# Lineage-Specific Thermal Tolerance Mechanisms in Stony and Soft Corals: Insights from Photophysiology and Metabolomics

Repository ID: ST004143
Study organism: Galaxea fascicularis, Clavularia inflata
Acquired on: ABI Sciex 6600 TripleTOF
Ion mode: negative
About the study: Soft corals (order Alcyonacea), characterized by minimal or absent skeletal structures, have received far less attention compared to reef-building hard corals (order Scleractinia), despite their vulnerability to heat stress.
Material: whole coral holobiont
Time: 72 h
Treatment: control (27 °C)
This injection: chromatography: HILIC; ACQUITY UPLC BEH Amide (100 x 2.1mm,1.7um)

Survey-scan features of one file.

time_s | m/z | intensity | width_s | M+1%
6 | 126.970 | 2.5e7 | 5 | -
7 | 92.025 | 2.2e7 | 5 | -
9 | 85.004 | 1.0e8 | 16 | -
9 | 92.025 | 2.4e7 | 4 | -
9 | 126.970 | 2.7e7 | 5 | -
9 | 103.015 | 1.4e7 | 4 | -
11 | 90.010 | 1.4e7 | 5 | -
11 | 83.025 | 2.3e7 | 10 | -
15 | 103.015 | 1.5e7 | 5 | -
15 | 90.010 | 1.4e7 | 5 | -
16 | 126.970 | 2.5e7 | 6 | -
16 | 92.025 | 2.4e7 | 6 | -
16 | 83.025 | 2.4e7 | 10 | -
19 | 126.971 | 2.6e7 | 7 | -
20 | 440.059 | 8.8e7 | 3 | 41
20 | 413.893 | 7.3e7 | 3 | -
20 | 441.057 | 7.2e7 | 3 | 36
20 | 332.347 | 6.6e7 | 3 | 34
20 | 331.681 | 6.3e7 | 3 | 44
20 | 414.891 | 6.3e7 | 3 | -
20 | 412.894 | 5.5e7 | 3 | -
20 | 333.012 | 4.6e7 | 3 | 33
20 | 439.060 | 4.2e7 | 3 | 38
20 | 415.890 | 3.9e7 | 3 | 39
20 | 442.056 | 3.2e7 | 3 | 43
20 | 331.016 | 2.4e7 | 3 | 52
20 | 414.394 | 1.7e7 | 3 | -
20 | 411.896 | 1.6e7 | 3 | -
20 | 765.191 | 1.4e7 | 3 | 37
20 | 415.393 | 1.4e7 | 3 | -
20 | 282.070 | 6.4e7 | 3 | 27
20 | 283.068 | 4.7e7 | 3 | 27
20 | 114.926 | 3.9e7 | 3 | -
21 | 476.982 | 2.1e8 | 3 | 18
21 | 474.985 | 1.4e8 | 3 | 17
21 | 510.943 | 7.4e7 | 2 | -
21 | 512.940 | 7.0e7 | 2 | -
21 | 480.975 | 4.8e7 | 2 | -
21 | 508.946 | 4.1e7 | 2 | -
21 | 780.274 | 3.2e7 | 2 | -
21 | 514.937 | 2.9e7 | 2 | -
21 | 254.109 | 2.4e7 | 3 | -
21 | 736.248 | 1.8e7 | 3 | -
22 | 235.072 | 1.7e9 | 3 | 11
22 | 148.953 | 3.4e8 | 3 | -
22 | 293.078 | 2.3e8 | 3 | 15
22 | 486.152 | 1.5e8 | 3 | 27
22 | 137.036 | 8.6e7 | 4 | -
22 | 221.057 | 7.2e7 | 3 | 10
22 | 260.068 | 6.9e7 | 3 | 13
22 | 452.120 | 2.1e7 | 3 | -
22 | 263.068 | 1.9e7 | 3 | -
22 | 150.948 | 1.8e7 | 3 | -
22 | 361.104 | 1.6e7 | 3 | -
22 | 165.031 | 1.6e7 | 3 | -
22 | 223.036 | 7.8e8 | 3 | 10
22 | 215.056 | 2.6e8 | 3 | 10
22 | 212.057 | 2.2e8 | 3 | 10
22 | 269.078 | 1.6e8 | 3 | 11
22 | 112.040 | 1.5e8 | 2 | -
22 | 201.041 | 8.9e7 | 3 | -
22 | 611.200 | 7.4e7 | 3 | 29
22 | 158.912 | 6.6e7 | 3 | -
22 | 340.104 | 6.5e7 | 3 | 20
22 | 160.911 | 6.5e7 | 3 | -
22 | 248.056 | 5.5e7 | 3 | -
22 | 308.089 | 4.9e7 | 3 | -
22 | 179.046 | 4.4e7 | 3 | -
22 | 298.093 | 3.2e7 | 3 | -
22 | 198.041 | 2.7e7 | 3 | -
22 | 326.088 | 2.6e7 | 3 | -
22 | 363.120 | 2.3e7 | 3 | -
22 | 252.051 | 2.2e7 | 3 | -
22 | 294.073 | 2.1e7 | 2 | -
22 | 238.072 | 1.8e7 | 3 | -
22 | 216.034 | 1.8e7 | 3 | -
22 | 203.046 | 1.6e7 | 3 | -
22 | 167.035 | 1.6e7 | 3 | -
22 | 155.035 | 1.5e7 | 3 | -
22 | 237.088 | 1.5e7 | 3 | -
22 | 218.057 | 1.5e7 | 3 | -
23 | 170.046 | 6.3e8 | 3 | 8
23 | 394.126 | 4.6e8 | 3 | 19
23 | 232.073 | 2.7e8 | 5 | 13
23 | 140.035 | 1.9e8 | 3 | 6
23 | 391.115 | 8.2e7 | 3 | -
23 | 339.120 | 7.6e7 | 3 | 17
23 | 156.067 | 4.6e7 | 3 | -
23 | 349.104 | 2.6e7 | 4 | 18
23 | 284.078 | 2.4e7 | 3 | -
23 | 420.141 | 2.3e7 | 7 | 22
23 | 357.120 | 2.2e7 | 3 | 15
23 | 218.046 | 2.2e7 | 3 | -
23 | 191.046 | 2.1e7 | 4 | -
23 | 238.036 | 1.7e7 | 3 | -
23 | 186.031 | 1.5e7 | 4 | -
23 | 291.099 | 1.4e7 | 3 | -
24 | 209.057 | 2.6e9 | 4 | 9
24 | 265.148 | 1.1e9 | 3 | 12
24 | 421.227 | 9.5e8 | 3 | 23
24 | 293.179 | 4.2e8 | 3 | 17
24 | 226.072 | 1.7e8 | 3 | 13
24 | 124.004 | 1.6e8 | 3 | 5
24 | 434.121 | 9.8e7 | 3 | 19
24 | 477.305 | 6.6e7 | 2 | 25
24 | 253.083 | 4.1e7 | 3 | -
24 | 493.336 | 3.2e7 | 2 | -
24 | 309.174 | 2.9e7 | 3 | -
24 | 491.320 | 2.1e7 | 2 | -
24 | 210.054 | 2.0e7 | 3 | -
24 | 337.206 | 2.0e7 | 2 | -
24 | 380.110 | 1.9e7 | 3 | -
24 | 442.136 | 1.9e7 | 2 | -
24 | 644.222 | 1.8e7 | 2 | -
24 | 395.110 | 1.8e7 | 3 | -
24 | 282.968 | 1.6e7 | 3 | -
24 | 307.094 | 1.6e7 | 4 | -
24 | 245.057 | 1.5e7 | 3 | -
24 | 180.030 | 2.9e8 | 4 | 9
24 | 189.067 | 2.6e8 | 4 | 11
24 | 233.057 | 1.3e8 | 5 | 11
24 | 233.085 | 1.2e8 | 3 | 11
24 | 184.062 | 1.1e8 | 3 | 9
24 | 234.077 | 1.0e8 | 4 | 18
24 | 195.041 | 7.8e7 | 3 | 10
24 | 182.046 | 5.4e7 | 4 | 9
24 | 328.130 | 3.4e7 | 3 | 19
24 | 126.020 | 2.0e7 | 4 | -
24 | 136.004 | 1.6e7 | 5 | -
24 | 417.142 | 1.6e7 | 3 | -
24 | 206.046 | 1.6e7 | 6 | -
24 | 440.120 | 1.4e7 | 3 | -
25 | 279.099 | 2.1e8 | 5 | 15
25 | 214.072 | 1.0e8 | 4 | 11
25 | 207.041 | 9.1e7 | 4 | 11
25 | 92.014 | 7.8e7 | 2 | 7
25 | 323.089 | 7.7e7 | 5 | 13
25 | 283.120 | 6.3e7 | 3 | 19
25 | 162.056 | 6.3e7 | 5 | 9
25 | 320.089 | 3.7e7 | 3 | -
25 | 138.056 | 2.7e7 | 10 | -
25 | 205.062 | 2.4e7 | 7 | -
25 | 401.245 | 2.1e7 | 4 | 28
26 | 120.009 | 1.8e9 | 5 | 7
26 | 112.040 | 1.0e9 | 5 | 5
26 | 166.051 | 9.5e8 | 5 | 9
26 | 154.051 | 1.7e8 | 5 | 9
26 | 126.905 | 1.3e8 | 3 | -
26 | 139.040 | 1.1e8 | 5 | 8
26 | 92.998 | 6.5e7 | 5 | -
26 | 227.056 | 4.5e7 | 3 | -
26 | 295.094 | 4.2e7 | 8 | 16
26 | 98.025 | 4.0e7 | 3 | -
26 | 254.067 | 3.2e7 | 3 | -
26 | 353.215 | 2.9e7 | 3 | 21
26 | 213.041 | 2.1e7 | 4 | -
26 | 350.136 | 1.9e7 | 3 | -
26 | 366.131 | 1.6e7 | 3 | -
26 | 306.073 | 1.5e7 | 3 | -
26 | 89.024 | 1.5e7 | 5 | -
26 | 111.009 | 1.4e7 | 5 | -
26 | 564.184 | 1.4e7 | 3 | -
26 | 339.200 | 3.7e8 | 3 | 19
26 | 247.072 | 5.9e7 | 4 | 16
26 | 203.083 | 5.7e7 | 4 | 11
26 | 417.210 | 4.7e7 | 3 | 24
26 | 152.035 | 4.4e7 | 7 | -
26 | 277.148 | 2.7e7 | 3 | 25
26 | 275.104 | 2.1e7 | 4 | 14
26 | 95.014 | 1.6e7 | 5 | -
26 | 282.186 | 1.4e7 | 3 | -
27 | 311.169 | 9.9e8 | 3 | 18
27 | 325.184 | 9.4e8 | 3 | 19
27 | 177.067 | 5.9e8 | 3 | 10
27 | 487.184 | 7.5e7 | 3 | 26
27 | 331.061 | 4.2e7 | 4 | 11
27 | 108.009 | 3.4e7 | 2 | -
27 | 388.115 | 1.7e7 | 4 | -
28 | 297.153 | 3.6e8 | 3 | 16
28 | 433.137 | 2.4e7 | 7 | 22
28 | 151.999 | 2.1e7 | 8 | -
28 | 186.041 | 1.8e7 | 3 | -
28 | 150.056 | 1.0e8 | 3 | 8
28 | 194.046 | 3.5e7 | 3 | -
28 | 276.088 | 2.2e7 | 3 | -
28 | 519.173 | 1.6e7 | 3 | -
28 | 337.205 | 1.4e7 | 3 | -
29 | 208.077 | 1.2e8 | 3 | 17
29 | 241.083 | 1.4e7 | 3 | -
30 | 122.996 | 8.7e8 | 3 | 6
30 | 133.004 | 8.4e8 | 3 | 7
30 | 163.051 | 2.5e8 | 3 | 7
30 | 165.031 | 1.4e8 | 3 | 7
30 | 174.031 | 7.4e7 | 3 | -
30 | 136.040 | 4.2e7 | 3 | -
30 | 330.208 | 2.3e7 | 4 | 22
30 | 138.020 | 2.0e7 | 7 | -
30 | 201.070 | 1.9e7 | 3 | -
30 | 308.946 | 1.7e7 | 2 | -
30 | 774.284 | 1.5e7 | 3 | 37
30 | 105.009 | 1.4e7 | 3 | -
30 | 394.126 | 2.7e8 | 3 | 19
30 | 194.062 | 1.8e8 | 3 | 15
30 | 191.046 | 1.4e8 | 4 | 11
30 | 227.056 | 1.2e8 | 3 | 11
30 | 237.088 | 1.1e8 | 3 | 9
30 | 348.084 | 8.3e7 | 3 | 15
30 | 80.965 | 8.1e7 | 3 | -
30 | 209.020 | 4.8e7 | 4 | 9
30 | 293.078 | 4.0e7 | 3 | 11
30 | 281.078 | 3.4e7 | 5 | -
30 | 749.253 | 3.4e7 | 2 | -
30 | 254.067 | 3.4e7 | 3 | 13
30 | 357.157 | 2.9e7 | 2 | 18
30 | 330.146 | 2.1e7 | 2 | -
30 | 206.013 | 2.0e7 | 6 | -
30 | 332.223 | 2.0e7 | 4 | 20
30 | 119.025 | 1.8e7 | 5 | -
30 | 195.060 | 1.7e7 | 2 | -
30 | 348.218 | 1.5e7 | 5 | 28
30 | 311.115 | 1.5e7 | 5 | -
30 | 286.181 | 1.4e7 | 5 | 20
31 | 177.031 | 1.4e8 | 3 | 9
31 | 223.072 | 1.3e8 | 3 | 12
31 | 253.083 | 9.2e7 | 3 | -
31 | 230.093 | 8.2e7 | 3 | 12
31 | 267.062 | 4.6e7 | 3 | -
31 | 406.162 | 4.6e7 | 2 | -
31 | 218.057 | 4.4e7 | 4 | 11
31 | 182.046 | 4.4e7 | 5 | 11
31 | 110.025 | 3.5e7 | 4 | -
31 | 528.261 | 2.6e7 | 5 | 30
31 | 179.046 | 2.3e7 | 7 | -
31 | 136.004 | 1.6e7 | 4 | -
31 | 412.249 | 1.6e7 | 6 | 24
31 | 205.160 | 1.5e7 | 5 | -
32 | 380.110 | 9.1e7 | 4 | 19
32 | 631.193 | 5.4e7 | 2 | -
32 | 213.040 | 4.9e7 | 4 | 8
32 | 212.093 | 4.0e7 | 3 | 12
32 | 334.068 | 3.4e7 | 3 | 15
32 | 670.204 | 3.2e7 | 2 | -
32 | 221.057 | 2.9e7 | 3 | -
32 | 126.056 | 2.7e7 | 3 | -
32 | 756.241 | 2.5e7 | 2 | -
32 | 470.255 | 2.1e7 | 5 | 30
32 | 596.436 | 2.0e7 | 3 | -
32 | 284.078 | 2.0e7 | 7 | -
32 | 239.067 | 1.9e7 | 5 | -
32 | 238.036 | 1.8e7 | 5 | -
32 | 302.176 | 1.7e7 | 4 | 24
32 | 624.205 | 1.7e7 | 3 | -
32 | 279.062 | 1.7e7 | 4 | -
32 | 240.051 | 1.4e7 | 4 | -
32 | 124.991 | 1.3e9 | 3 | 2
32 | 96.960 | 2.8e8 | 3 | -
32 | 438.152 | 1.5e8 | 3 | 19
32 | 165.067 | 1.1e8 | 10 | 9
32 | 151.051 | 8.0e7 | 4 | 9
32 | 140.035 | 7.0e7 | 3 | -
32 | 234.077 | 6.6e7 | 3 | 15
32 | 223.036 | 6.3e7 | 5 | -
32 | 233.057 | 5.8e7 | 3 | -
32 | 290.115 | 5.2e7 | 5 | 17
32 | 334.203 | 4.5e7 | 3 | -
32 | 269.078 | 1.4e7 | 7 | -
33 | 180.030 | 6.0e8 | 5 | 9
33 | 226.072 | 4.2e8 | 5 | 11
33 | 486.250 | 1.9e8 | 3 | 31
33 | 189.067 | 1.4e8 | 3 | 11
33 | 212.057 | 1.1e8 | 5 | 9
33 | 424.136 | 1.1e8 | 3 | 19
33 | 492.163 | 7.6e7 | 3 | 25
33 | 649.237 | 5.2e7 | 3 | 26
33 | 209.093 | 5.2e7 | 2 | -
33 | 166.015 | 4.2e7 | 5 | -
33 | 122.025 | 3.6e7 | 8 | -
33 | 446.121 | 2.6e7 | 3 | -
33 | 250.072 | 2.3e7 | 3 | -
33 | 428.244 | 1.7e7 | 4 | -
34 | 308.089 | 4.5e9 | 3 | 14
34 | 399.141 | 3.5e8 | 3 | 18
34 | 142.051 | 1.0e8 | 3 | -
34 | 524.189 | 8.6e7 | 3 | 24
34 | 376.151 | 6.9e7 | 3 | -
34 | 390.131 | 6.1e7 | 3 | 17
34 | 238.072 | 6.0e7 | 4 | 11
34 | 126.056 | 5.4e7 | 3 | 7
34 | 207.012 | 3.5e7 | 3 | -
34 | 192.030 | 2.9e7 | 4 | -
34 | 170.046 | 7.0e8 | 3 | 8
34 | 367.115 | 2.3e8 | 3 | 18
34 | 124.004 | 1.3e8 | 3 | 5
34 | 321.073 | 1.2e8 | 3 | 16
34 | 339.120 | 7.6e7 | 3 | 14
34 | 124.040 | 6.0e7 | 11 | 7
34 | 376.115 | 5.1e7 | 3 | -
34 | 385.125 | 4.6e7 | 3 | 16
34 | 222.077 | 3.8e7 | 3 | -
34 | 478.147 | 3.6e7 | 3 | -
34 | 253.047 | 2.8e7 | 3 | -
34 | 96.009 | 2.5e7 | 5 | -
34 | 249.088 | 2.4e7 | 3 | -
34 | 193.038 | 2.0e7 | 3 | -
34 | 369.132 | 1.5e7 | 3 | -
34 | 337.104 | 1.4e7 | 5 | -
34 | 510.174 | 1.4e7 | 3 | -
35 | 294.073 | 9.2e8 | 3 | 13
35 | 110.976 | 1.2e8 | 3 | -
35 | 156.067 | 1.2e8 | 6 | 9
35 | 353.099 | 6.6e7 | 3 | 10
35 | 307.057 | 3.6e7 | 4 | 24
35 | 241.047 | 2.9e7 | 3 | 14
35 | 420.141 | 2.4e7 | 3 | -
35 | 444.239 | 1.7e7 | 3 | -
35 | 224.057 | 1.4e7 | 7 | -
36 | 120.009 | 1.5e8 | 4 | -
36 | 421.137 | 8.5e7 | 3 | 20
36 | 123.020 | 3.3e7 | 4 | -
36 | 280.058 | 3.0e7 | 3 | -
36 | 572.250 | 2.6e7 | 3 | -
36 | 295.130 | 2.5e7 | 2 | -
36 | 525.173 | 2.2e7 | 3 | 31
36 | 209.057 | 3.4e9 | 3 | 10
36 | 789.555 | 1.0e8 | 3 | 58
36 | 182.046 | 5.2e7 | 3 | -
36 | 149.036 | 3.6e7 | 7 | -
36 | 210.054 | 3.0e7 | 3 | -
36 | 193.062 | 1.7e7 | 3 | -
36 | 775.539 | 1.4e7 | 2 | -
37 | 400.125 | 6.9e7 | 6 | 20
37 | 293.114 | 2.6e7 | 6 | 16
37 | 198.041 | 2.4e7 | 8 | -
38 | 392.146 | 2.7e7 | 4 | 22
38 | 224.093 | 2.4e7 | 3 | -
38 | 270.062 | 1.7e7 | 5 | -
38 | 503.187 | 1.6e7 | 2 | -
38 | 219.077 | 1.5e7 | 5 | -
38 | 155.035 | 1.4e7 | 3 | -
38 | 357.280 | 9.7e7 | 2 | 32
38 | 240.088 | 8.2e7 | 5 | 9
38 | 359.296 | 6.6e7 | 6 | -
38 | 138.020 | 2.3e7 | 7 | -
38 | 356.135 | 1.4e7 | 5 | -
39 | 403.262 | 5.1e9 | 4 | 23
39 | 431.293 | 5.4e8 | 5 | 25
39 | 417.278 | 4.8e8 | 5 | 25
39 | 389.246 | 4.0e8 | 4 | 22
39 | 267.269 | 1.0e8 | 4 | 17
39 | 167.035 | 1.0e8 | 5 | 11
39 | 213.077 | 4.7e7 | 5 | -
39 | 689.378 | 3.3e7 | 2 | -
39 | 194.046 | 3.0e7 | 5 | -
39 | 401.246 | 3.0e7 | 4 | -
40 | 405.278 | 8.4e9 | 3 | 23
40 | 391.262 | 1.6e9 | 3 | 23
40 | 377.246 | 7.8e8 | 3 | 21
40 | 419.294 | 2.6e8 | 3 | 26
40 | 503.326 | 2.5e8 | 3 | 30
40 | 433.310 | 1.1e8 | 3 | 31
40 | 476.315 | 9.7e7 | 3 | 31
40 | 603.342 | 5.7e7 | 3 | 27
40 | 375.230 | 4.2e7 | 3 | 18
40 | 531.357 | 3.9e7 | 3 | -
40 | 564.331 | 3.8e7 | 4 | 30
40 | 601.326 | 3.7e7 | 3 | 44
40 | 317.212 | 3.6e7 | 4 | 19
40 | 517.342 | 2.9e7 | 3 | -
40 | 435.288 | 2.9e7 | 3 | -
40 | 152.996 | 2.6e7 | 3 | -
40 | 763.467 | 2.5e7 | 3 | 50
40 | 275.077 | 2.1e7 | 3 | -
40 | 273.186 | 2.0e7 | 3 | 22
40 | 429.278 | 1.9e7 | 4 | -
40 | 421.272 | 1.9e7 | 3 | -
40 | 550.315 | 1.8e7 | 3 | -
40 | 445.309 | 1.6e7 | 4 | -
40 | 505.341 | 1.6e7 | 2 | -
40 | 765.483 | 3.7e7 | 3 | 41
40 | 319.228 | 3.4e7 | 4 | 29
40 | 335.223 | 3.0e7 | 6 | 23
40 | 227.202 | 2.6e7 | 4 | -
40 | 393.301 | 1.4e7 | 3 | -
40 | 680.514 | 1.4e7 | 3 | 43
41 | 92.025 | 1.6e7 | 4 | -
42 | 116.929 | 2.3e7 | 3 | -
42 | 242.067 | 2.6e8 | 10 | 11
42 | 138.056 | 4.6e7 | 10 | -
42 | 83.025 | 2.2e7 | 5 | -
42 | 227.056 | 2.2e7 | 6 | 12
43 | 331.264 | 3.7e7 | 7 | 24
43 | 126.970 | 2.2e7 | 4 | -
43 | 254.067 | 1.7e7 | 5 | -
44 | 150.056 | 2.6e7 | 5 | 8
44 | 193.062 | 1.4e7 | 3 | -
44 | 303.233 | 8.6e8 | 5 | 22
45 | 209.057 | 2.5e9 | 4 | 10
45 | 228.051 | 8.5e7 | 4 | 11
45 | 561.123 | 4.3e7 | 3 | 26
45 | 789.555 | 2.9e7 | 3 | 50
